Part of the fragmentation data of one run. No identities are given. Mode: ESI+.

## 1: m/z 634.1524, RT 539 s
633.150 (1000)  634.153 (578)

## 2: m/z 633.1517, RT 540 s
223.062 (52)  225.052 (55)  633.150 (1000)

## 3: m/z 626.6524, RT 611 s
190.902 (126)  354.956 (38)  414.976 (33)  415.973 (58)  457.004 (42)  457.977 (37)  476.999 (66)  478.995 (137)  480.004 (58)  540.006 (69)  541.010 (187)  542.012 (62)  559.016 (40)  622.029 (42)  623.032 (1000)  624.032 (927)  625.041 (56)

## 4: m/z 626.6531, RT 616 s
190.901 (174)  289.939 (48)  331.952 (39)  414.995 (39)  456.997 (44)  475.994 (36)  476.999 (38)  477.988 (43)  478.995 (50)  479.990 (42)  540.004 (55)  541.005 (135)  542.008 (59)  559.017 (67)  622.027 (56)  623.031 (1000)  624.034 (863)  625.039 (126)

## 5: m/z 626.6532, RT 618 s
190.900 (135)  394.970 (33)  413.979 (30)  476.992 (35)  477.993 (54)  478.990 (50)  540.001 (74)  541.007 (145)  542.012 (61)  558.014 (31)  559.025 (53)  622.027 (68)  623.032 (1000)  624.035 (750)  625.042 (71)

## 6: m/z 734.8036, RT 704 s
90.974 (92)  156.984 (55)  158.962 (365)  226.950 (1000)  227.953 (63)  294.939 (178)  362.925 (158)  430.920 (52)

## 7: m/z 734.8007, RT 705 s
90.974 (140)  158.962 (418)  226.949 (1000)  292.961 (50)  294.937 (114)  362.923 (121)

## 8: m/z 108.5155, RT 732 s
57.934 (1000)  88.001 (285)  92.947 (262)  97.010 (573)  101.948 (401)  102.955 (244)  106.012 (460)

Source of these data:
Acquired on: impact
Sample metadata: run type: blank
Project: SEED Grants - IBD Fecal
Keywords: GNPS, IBD, Fecal, Metabolomics
MassIVE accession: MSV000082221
